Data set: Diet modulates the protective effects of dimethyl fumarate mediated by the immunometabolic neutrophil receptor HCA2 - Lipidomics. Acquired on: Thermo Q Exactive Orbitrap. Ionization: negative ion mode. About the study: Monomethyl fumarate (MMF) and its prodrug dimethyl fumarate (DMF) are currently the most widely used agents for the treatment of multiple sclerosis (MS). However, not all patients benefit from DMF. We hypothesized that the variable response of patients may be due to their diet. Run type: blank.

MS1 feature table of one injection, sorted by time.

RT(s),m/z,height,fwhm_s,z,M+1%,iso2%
350,461.308,1.8e4,29,-,-,-
351,827.168,4.9e4,10,1,26,-
351,793.484,4.2e4,7,1,40,-
351,895.157,3.6e4,10,1,33,-
351,997.447,3.6e4,7,1,44,-
351,929.460,3.5e4,7,1,43,-
351,413.224,3.4e4,10,1,24,-
351,351.253,3.2e4,10,1,22,-
351,691.192,3.1e4,10,1,28,-
351,871.427,3.0e4,7,1,44,26
351,555.216,2.8e4,11,1,24,-
351,623.204,2.6e4,11,-,-,-
351,1133.425,2.5e4,7,1,49,-
351,368.243,2.4e4,10,-,-,-
351,725.496,2.3e4,7,1,43,-
351,487.228,2.3e4,11,1,31,-
351,1303.701,2.0e4,6,-,-,-
351,589.520,1.8e4,7,-,-,-
351,841.183,1.8e4,9,-,-,-
352,283.265,5.5e4,8,1,19,-
352,1065.436,3.6e4,7,1,52,-
352,677.437,3.3e4,8,1,46,-
352,759.180,3.3e4,10,1,30,-
352,861.472,3.2e4,7,1,46,-
352,409.138,2.9e4,8,-,-,-
352,963.145,2.8e4,10,1,40,-
352,633.159,2.7e4,8,1,29,-
352,411.135,1.9e4,10,-,-,-
352,1031.133,1.8e4,11,-,-,-
359,971.631,4.9e4,9,1,61,26
368,1321.763,3.2e4,10,1,107,38
368,677.406,3.1e4,9,1,44,-
368,1371.673,2.5e4,7,1,64,45
368,709.435,2.5e4,10,1,54,-
379,1004.193,5.2e4,8,1,57,36
380,977.174,3.2e4,8,1,56,72
388,1182.715,1.9e4,9,1,98,54
389,1133.697,5.6e4,10,1,77,-
419,1173.765,2.6e4,11,1,84,-
420,845.591,3.0e4,13,1,50,-
424,937.582,6.9e4,10,1,49,16
424,983.588,5.4e4,10,1,49,21
424,1319.714,2.8e4,8,1,107,-
424,1373.751,2.2e4,10,1,105,-
424,913.581,2.0e4,15,1,43,-
424,1259.754,1.8e4,10,-,-,-
424,1253.758,1.8e4,6,-,-,-
426,1355.676,6.3e4,10,1,71,53
426,961.606,6.1e4,10,1,66,38
426,1353.676,5.3e4,10,1,85,-
426,565.127,3.8e4,180,-,-,-
426,1351.753,2.9e4,7,1,101,51
426,996.825,2.5e4,11,-,-,-
426,1281.667,1.8e4,8,-,-,-
427,1207.767,4.0e4,12,1,55,-
428,521.915,2.3e4,197,-,-,-
428,706.813,1.8e4,11,-,-,-
431,986.537,2.6e4,10,1,38,-
431,1122.512,1.7e4,9,-,-,-
432,1054.525,2.1e4,8,-,-,-
439,680.417,1.8e4,12,1,42,-
440,650.406,2.7e4,14,1,41,-
440,845.592,2.3e4,14,1,59,-
444,1193.755,1.8e4,14,1,82,51
448,417.338,6.8e4,8,1,29,-
448,598.238,3.7e4,11,-,-,-
448,980.608,3.0e4,8,1,70,-
448,546.267,2.7e4,10,-,-,-
448,1352.945,2.6e4,7,1,107,-
448,608.267,2.4e4,11,1,40,-
450,835.684,4.9e4,7,1,50,17
450,1342.916,3.3e4,8,1,82,66
450,463.344,2.7e4,10,1,30,-
450,1725.281,1.8e4,5,1,145,-
451,970.578,7.0e4,8,1,54,45
455,782.641,3.1e4,13,1,44,-
461,853.678,4.3e4,10,1,51,15
477,768.625,3.6e4,13,1,50,13
491,726.533,3.9e4,11,1,39,-
499,738.890,7.1e4,114,-,-,-
499,860.848,7.1e4,24,-,-,-
499,1172.750,4.5e4,8,-,-,-
499,592.885,4.3e4,40,-,-,-
499,616.929,4.0e4,10,-,-,-
499,864.833,3.8e4,6,-,-,-
499,784.829,3.6e4,17,-,-,-
499,384.936,3.5e4,218,-,-,-
499,666.842,3.5e4,108,-,-,-
499,834.847,3.5e4,6,-,-,-
499,524.898,3.2e4,206,-,-,-
499,718.858,2.8e4,50,-,-,-
499,824.819,2.5e4,7,-,-,-
499,528.909,2.4e4,38,-,-,-
499,708.830,2.4e4,17,-,-,-
499,748.846,2.3e4,69,-,-,-
499,870.808,2.2e4,4,-,-,-
499,620.857,2.2e4,5,-,-,-
499,551.916,2.0e4,11,-,-,-
499,462.878,1.8e4,5,-,-,-
499,504.866,1.8e4,17,-,-,-
501,1275.697,7.3e4,13,1,64,-
501,782.832,6.8e4,23,-,-,-
501,630.886,5.0e4,39,-,-,-
501,698.874,4.9e4,24,-,-,-
501,598.854,4.8e4,34,-,-,-
501,1336.759,4.7e4,8,-,-,-
501,673.875,4.7e4,18,-,-,-
501,874.864,4.2e4,17,-,-,-
501,1171.745,3.6e4,8,-,-,-
501,699.478,3.5e4,7,-,-,-
501,660.874,3.4e4,209,-,-,-
501,514.894,3.4e4,160,-,-,-
501,986.792,3.2e4,8,-,-,-
501,716.842,3.2e4,7,-,-,-
501,500.852,2.5e4,7,-,-,-
501,638.825,2.2e4,8,-,-,-
502,714.845,7.4e4,114,-,-,-
502,537.901,6.0e4,35,-,-,-
502,605.890,4.7e4,174,-,-,-
502,928.836,4.2e4,17,-,-,-
502,796.846,3.8e4,17,-,-,-
502,636.828,3.6e4,19,-,-,-
502,640.841,3.5e4,19,-,-,-
502,741.864,3.0e4,34,-,-,-
502,712.888,2.8e4,7,-,-,-
502,612.869,2.8e4,31,-,-,-
502,293.946,2.3e4,7,-,-,-
504,582.880,6.5e4,11,-,-,-
504,806.878,6.3e4,106,-,-,-
504,1198.760,5.1e4,7,-,-,-
504,850.819,4.8e4,20,-,-,-
504,728.860,4.3e4,41,-,-,-
504,1301.644,4.3e4,7,-,-,-
504,580.867,3.7e4,37,-,-,-
504,442.894,3.3e4,20,-,-,-
505,657.889,4.2e4,16,-,-,-
505,283.264,3.7e4,9,-,-,-
505,769.087,2.5e4,17,-,-,-
505,664.885,2.4e4,95,-,-,-
507,981.528,7.3e4,10,-,-,-
507,1185.487,6.3e4,9,-,-,-
507,1454.464,6.0e4,10,-,-,-
507,1430.421,5.9e4,8,-,-,-
507,1253.472,5.8e4,8,-,-,-
507,978.553,5.4e4,9,-,-,-
507,530.865,5.4e4,14,-,-,-
507,1117.500,5.0e4,12,-,-,-
507,963.532,4.8e4,9,-,-,-
507,1116.482,4.3e4,12,-,-,-
507,568.840,3.5e4,19,-,-,-
507,701.101,3.2e4,20,-,-,-
507,394.891,2.9e4,60,-,-,-
507,442.095,2.6e4,14,-,-,-
507,572.854,2.2e4,38,-,-,-
508,1049.514,7.5e4,9,1,44,-
508,1165.988,5.9e4,23,-,-,-
508,1319.492,5.4e4,9,-,-,-
508,1498.403,5.1e4,9,-,-,-
508,1026.508,3.7e4,8,-,-,-
508,409.311,2.3e4,10,-,-,-
509,996.476,7.6e4,9,1,56,-
509,928.488,6.0e4,9,-,-,-
509,648.854,4.7e4,20,-,-,-
509,512.879,3.1e4,112,-,-,-
509,1191.766,3.0e4,9,-,-,-
509,680.857,2.8e4,51,-,-,-
511,1132.450,6.8e4,9,-,-,-
511,1200.438,4.6e4,9,-,-,-
511,1268.422,4.1e4,9,-,-,-
519,993.561,7.2e4,12,-,-,-
519,383.352,6.6e4,15,-,-,-
519,316.947,4.9e4,19,-,-,-
519,459.326,4.8e4,15,-,-,-
520,1063.541,7.6e4,13,-,-,-
520,1671.272,7.5e4,9,-,-,-
520,997.561,6.9e4,15,-,-,-
522,362.166,6.8e4,16,-,-,-
522,1268.503,6.3e4,15,-,-,-
523,780.624,7.1e4,12,-,-,-
530,656.885,6.3e4,6,-,-,-
532,1056.711,5.9e4,11,-,-,-
534,1286.452,7.0e4,14,-,-,-
534,2023.075,6.3e4,5,-,-,-
534,1018.450,5.9e4,11,-,-,-
534,951.470,5.3e4,12,-,-,-
535,903.457,7.3e4,11,-,-,-
535,1775.019,6.9e4,8,-,-,-
535,1994.008,6.9e4,10,-,-,-
535,1671.995,6.7e4,7,-,-,-
535,1969.960,6.6e4,10,-,-,-
535,824.514,6.5e4,10,-,-,-
535,1233.444,6.2e4,14,-,-,-
535,1210.441,5.6e4,14,-,-,-
535,1278.428,5.4e4,13,-,-,-
535,1410.389,5.3e4,15,-,-,-
535,1124.698,5.2e4,12,-,-,-
535,971.445,4.8e4,16,-,-,-
536,830.443,4.7e4,12,-,-,-
536,459.328,4.6e4,23,-,-,-
538,1079.477,7.2e4,13,-,-,-
